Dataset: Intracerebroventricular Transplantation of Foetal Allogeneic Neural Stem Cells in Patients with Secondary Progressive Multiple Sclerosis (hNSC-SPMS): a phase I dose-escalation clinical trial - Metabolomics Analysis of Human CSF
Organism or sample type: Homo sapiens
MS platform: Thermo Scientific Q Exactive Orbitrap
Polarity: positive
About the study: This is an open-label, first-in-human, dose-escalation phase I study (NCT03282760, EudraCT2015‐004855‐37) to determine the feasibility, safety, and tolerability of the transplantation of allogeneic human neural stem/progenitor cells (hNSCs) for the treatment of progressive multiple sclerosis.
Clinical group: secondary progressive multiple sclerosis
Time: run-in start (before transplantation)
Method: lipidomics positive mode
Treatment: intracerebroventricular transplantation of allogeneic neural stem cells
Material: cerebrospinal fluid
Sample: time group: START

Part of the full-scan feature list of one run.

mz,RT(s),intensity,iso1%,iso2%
228.1594,68,6.3e4,-,-
158.0488,68,3.8e4,-,-
201.0628,68,3.5e4,-,-
322.9896,68,3.4e4,-,-
209.0810,68,3.2e4,-,-
230.2477,68,2.5e4,-,-
201.0023,68,2.3e4,-,-
350.0018,68,2.2e4,-,-
226.1438,68,2.2e4,-,-
359.0561,69,1.9e5,-,-
327.2527,69,7.8e4,-,-
128.1071,69,5.4e4,-,-
209.1284,69,4.3e4,-,-
334.1156,70,2.7e5,-,-
413.0614,70,1.0e5,-,-
137.7188,70,1.0e5,-,-
419.0648,70,8.2e4,-,-
375.0304,70,5.5e4,-,-
208.0311,71,2.6e5,-,-
230.9806,71,2.6e5,-,-
253.0159,71,2.3e5,-,-
289.0758,71,1.9e5,-,-
140.0018,71,1.8e5,-,-
270.0675,71,1.8e5,-,-
161.0658,71,1.3e5,-,-
308.1164,71,1.2e5,-,-
272.0476,71,1.1e5,-,-
168.1019,71,1.1e5,-,-
333.0849,71,9.5e4,-,-
291.0379,71,8.9e4,-,-
438.6133,71,8.6e4,-,-
327.1468,71,8.2e4,-,-
268.0663,71,8.0e4,-,-
208.0398,71,7.7e4,-,-
197.1284,71,6.9e4,-,-
612.1651,71,6.4e4,-,-
596.2020,71,6.1e4,-,-
154.0974,71,5.6e4,-,-
313.0953,71,5.2e4,-,-
184.1332,71,4.4e4,-,-
284.0291,73,2.9e5,-,-
230.0005,73,2.9e5,-,-
266.9980,73,2.6e5,-,-
288.0782,73,2.5e5,-,-
151.0415,73,2.4e5,-,-
192.0911,73,2.4e5,-,-
267.0342,73,2.3e5,-,-
169.0521,73,2.2e5,-,-
192.9796,73,2.0e5,-,-
251.0030,73,2.0e5,-,-
230.9981,73,2.0e5,-,-
193.0501,73,1.9e5,-,-
303.0549,73,1.9e5,-,-
268.0887,73,1.8e5,-,-
253.9964,73,1.8e5,-,-
153.0033,73,1.6e5,-,-
177.1253,73,1.6e5,-,-
133.0133,73,1.4e5,-,-
449.0498,73,1.4e5,-,-
345.1019,73,1.4e5,-,-
134.6396,73,1.3e5,-,-
308.0252,73,1.3e5,-,-
254.0140,73,1.3e5,-,-
290.0578,73,1.2e5,-,-
271.0653,73,1.2e5,-,-
455.2532,73,1.2e5,-,-
345.0671,73,1.1e5,-,-
253.1456,73,1.0e5,-,-
291.0556,73,9.6e4,-,-
344.0879,73,9.4e4,-,-
247.0118,73,8.4e4,-,-
273.0449,73,8.2e4,-,-
147.0656,73,8.0e4,-,-
447.1644,73,6.9e4,-,-
310.0955,73,6.6e4,-,-
342.0712,73,5.8e4,-,-
273.0271,73,5.4e4,-,-
218.1751,73,5.1e4,-,-
439.1876,73,4.1e4,-,-
230.1749,73,4.0e4,-,-
611.1667,73,3.9e4,-,-
182.0317,73,3.7e4,-,-
157.9745,73,3.6e4,-,-
255.1077,74,1.6e5,-,-
397.2924,74,1.2e5,-,-
401.0750,74,1.2e5,-,-
382.0441,74,8.9e4,-,-
397.2007,74,7.4e4,-,-
237.0790,74,7.1e4,-,-
473.0810,74,7.1e4,-,-
351.0903,74,5.7e4,-,-
485.2727,74,4.5e4,-,-
356.2874,75,2.9e5,-,-
411.2501,75,2.1e5,28,-
361.0075,75,1.4e5,-,-
431.3474,75,1.0e5,-,-
223.1438,75,4.2e4,-,-
390.3209,76,1.4e5,-,-
383.0467,76,4.8e4,-,-
392.2871,76,4.1e4,-,-
